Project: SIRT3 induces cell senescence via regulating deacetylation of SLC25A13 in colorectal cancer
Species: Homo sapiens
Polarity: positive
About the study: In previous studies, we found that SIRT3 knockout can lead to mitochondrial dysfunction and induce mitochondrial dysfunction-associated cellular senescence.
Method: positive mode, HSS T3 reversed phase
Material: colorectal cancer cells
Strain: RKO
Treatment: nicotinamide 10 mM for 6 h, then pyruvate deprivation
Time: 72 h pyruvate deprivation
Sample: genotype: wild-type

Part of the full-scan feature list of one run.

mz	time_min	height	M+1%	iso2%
527.2934	11.11	3.7e5	-	-
139.9872	11.12	5.3e6	-	-
175.1221	11.12	2.3e6	-	-
357.3454	11.12	1.3e6	-	-
207.0165	11.12	1.3e6	-	-
281.2935	11.12	9.5e5	-	-
265.1808	11.12	7.8e5	-	-
494.3585	11.12	5.0e5	-	-
496.2653	11.12	4.6e5	-	-
132.0347	11.12	4.1e5	-	-
521.2924	11.12	3.7e5	-	-
346.3297	11.14	4.7e6	25	-
158.9853	11.14	1.4e6	-	-
91.5047	11.14	8.3e5	-	-
470.2856	11.14	7.8e5	-	-
280.2480	11.14	5.5e5	-	-
111.5217	11.15	1.9e6	-	-
184.9847	11.15	1.6e6	-	-
90.5070	11.15	1.6e6	-	-
340.3192	11.15	5.1e5	-	-
344.3141	11.15	4.3e5	-	-
100.5099	11.15	4.0e5	-	-
448.2025	11.15	3.7e5	-	-
498.2805	11.15	3.4e5	-	-
113.0595	11.15	3.2e5	-	-
429.1885	11.17	2.6e6	33	-
512.3321	11.17	1.2e6	32	-
112.5193	11.17	7.0e5	-	-
108.5174	11.17	3.8e5	-	-
522.2894	11.17	3.4e5	-	-
470.3119	11.17	3.2e5	-	-
242.2828	11.18	3.4e6	19	-
273.0894	11.18	2.4e6	18	-
328.3191	11.18	1.9e6	-	-
448.2436	11.18	7.8e5	-	-
446.2149	11.18	6.1e5	-	-
111.5188	11.18	5.8e5	-	-
985.6561	11.18	5.5e5	-	-
522.3001	11.18	4.1e5	-	-
181.0135	11.20	1.4e6	-	-
132.5307	11.20	1.3e6	-	-
386.3242	11.20	7.5e5	-	-
451.1700	11.20	5.9e5	-	-
400.3763	11.20	4.1e5	-	-
406.7456	11.20	4.0e5	-	-
151.0608	11.20	3.6e5	-	-
182.9843	11.21	5.1e6	-	-
89.5068	11.21	4.2e6	-	-
113.9634	11.21	3.6e6	-	-
141.9827	11.21	2.2e6	-	-
104.1068	11.21	2.1e6	-	-
284.2204	11.21	1.4e6	-	-
152.9942	11.21	1.2e6	-	-
309.1525	11.21	8.5e5	-	-
420.7613	11.21	6.8e5	-	-
97.5144	11.21	6.6e5	-	-
166.9900	11.21	4.0e5	-	-
445.7326	11.21	3.8e5	-	-
206.0658	11.23	4.6e6	-	-
312.3243	11.23	3.1e6	18	-
121.0229	11.23	8.5e5	-	-
372.3451	11.23	7.5e5	-	-
298.6449	11.23	6.2e5	-	-
520.2914	11.23	5.0e5	70	-
208.0616	11.23	3.9e5	-	-
143.9803	11.23	3.7e5	-	-
490.2901	11.24	1.8e6	25	-
426.3192	11.24	1.1e6	41	-
279.2305	11.24	4.1e5	-	-
400.3398	11.26	2.1e6	-	-
195.1370	11.26	1.0e6	-	-
447.1989	11.26	9.1e5	-	-
272.1841	11.26	6.7e5	-	-
99.0137	11.26	6.5e5	-	-
214.0886	11.26	6.4e5	-	-
287.6423	11.26	5.1e5	-	-
311.1505	11.26	4.4e5	-	-
309.6543	11.26	4.1e5	-	-
151.1474	11.26	4.1e5	-	-
310.6543	11.26	3.7e5	-	-
560.3085	11.27	2.3e6	30	-
351.3211	11.27	1.3e6	-	-
96.8411	11.27	1.2e6	-	-
522.3861	11.27	8.6e5	-	-
112.5195	11.27	7.6e5	-	-
290.6370	11.27	6.9e5	-	-
469.1806	11.27	6.7e5	-	-
361.1804	11.27	6.7e5	-	-
354.3346	11.27	5.7e5	-	-
163.9898	11.27	3.8e5	-	-
193.1579	11.27	3.2e5	-	-
506.3218	11.29	2.7e6	-	-
549.3121	11.29	1.5e6	66	-
668.4258	11.29	4.7e5	-	-
599.5003	11.29	3.5e5	-	-
158.1532	11.30	4.6e6	11	-
572.3677	11.30	3.2e6	32	-
1043.6982	11.30	1.3e6	52	37
256.2985	11.30	1.0e6	-	-
310.1526	11.30	9.9e5	-	-
130.5867	11.30	4.5e5	-	-
159.0797	11.32	1.5e6	-	-
240.1945	11.32	1.2e6	-	-
492.3426	11.32	4.9e5	-	-
762.5235	11.32	3.5e5	-	-
120.0252	11.33	1.8e6	-	-
426.3553	11.33	1.3e6	-	-
113.0165	11.33	1.2e6	-	-
186.9801	11.33	6.4e5	-	-
215.2234	11.33	5.8e5	-	-
359.0139	11.33	5.1e5	-	-
357.0167	11.33	4.5e5	-	-
314.3035	11.35	8.5e5	-	-
363.1808	11.35	7.3e5	-	-
289.2510	11.35	6.7e5	-	-
284.3297	11.35	5.0e5	-	-
242.2103	11.35	3.8e5	-	-
361.2718	11.35	3.6e5	-	-
431.2041	11.36	4.9e6	28	-
133.0641	11.36	2.6e6	-	-
498.3165	11.36	2.1e6	28	-
408.3213	11.36	1.2e6	29	-
348.2878	11.36	1.0e6	-	-
516.3050	11.36	9.7e5	-	-
105.0698	11.36	7.2e5	-	-
366.3050	11.36	4.7e5	-	-
268.2621	11.36	3.5e5	-	-
429.4390	11.36	3.4e5	-	-
219.1368	11.36	3.4e5	-	-
371.3247	11.38	2.5e6	23	-
453.1858	11.38	2.4e6	21	-
448.2301	11.38	1.3e6	-	-
467.3309	11.38	1.1e6	-	-
408.2909	11.38	7.7e5	-	-
476.2617	11.38	6.8e5	-	-
652.2202	11.38	5.0e5	-	-
97.0397	11.38	3.3e5	-	-
546.3176	11.38	3.2e5	-	-
657.1753	11.40	1.8e6	30	-
540.3632	11.40	5.1e5	-	-
271.2253	11.40	4.4e5	-	-
635.1937	11.40	3.6e5	-	-
546.3517	11.40	3.3e5	-	-
265.2672	11.41	7.4e5	-	-
285.2409	11.41	5.0e5	-	-
426.2591	11.42	3.3e6	-	-
415.2091	11.42	1.6e6	34	-
402.3917	11.42	9.3e5	-	-
460.2660	11.42	7.5e5	-	-
254.2101	11.42	6.9e5	-	-
211.5419	11.42	6.6e5	-	-
127.1113	11.42	4.9e5	-	-
237.2362	11.42	4.6e5	-	-
789.5422	11.42	4.3e5	-	-
440.4074	11.44	4.8e6	31	-
466.3278	11.44	4.4e6	-	-
131.5330	11.44	2.8e6	-	-
511.3564	11.44	2.2e6	-	-
502.3231	11.44	8.1e5	-	-
529.3089	11.44	5.1e5	-	-
415.3184	11.44	3.7e5	-	-
158.1166	11.44	3.6e5	-	-
520.3372	11.44	3.6e5	-	-
237.1837	11.44	3.5e5	-	-
454.3173	11.44	3.4e5	-	-
368.3503	11.45	8.8e5	-	-
100.0577	11.45	7.8e5	-	-
204.0858	11.45	3.2e5	-	-
314.3399	11.47	1.6e6	26	-
211.2075	11.47	1.4e6	-	-
374.3607	11.47	1.4e6	-	-
172.1687	11.47	6.2e5	-	-
365.1896	11.47	4.9e5	-	-
490.2879	11.48	4.0e6	28	-
282.1292	11.48	8.1e5	-	-
112.5191	11.48	6.8e5	-	-
98.9839	11.50	2.0e6	-	-
532.3361	11.50	1.5e6	-	-
769.5520	11.50	6.8e5	-	-
156.1196	11.51	5.0e6	9	-
316.3074	11.51	1.2e6	-	-
128.0885	11.51	1.1e6	-	-
283.2617	11.51	6.9e5	-	-
385.3407	11.51	6.6e5	-	-
359.3040	11.51	6.2e5	-	-
522.2563	11.51	4.5e5	-	-
366.1917	11.51	3.6e5	-	-
727.5049	11.51	3.4e5	-	-
270.3140	11.53	3.4e6	19	-
545.1719	11.53	1.6e6	39	-
227.2106	11.53	1.1e6	-	-
222.1477	11.53	7.2e5	-	-
164.1427	11.53	4.1e5	-	-
299.2565	11.53	3.8e5	-	-
152.0700	11.53	3.4e5	-	-
250.9988	11.54	2.1e6	-	-
140.0101	11.54	1.5e6	-	-
252.9957	11.54	1.3e6	-	-
384.2575	11.54	1.1e6	41	-
360.3603	11.54	9.3e5	-	-
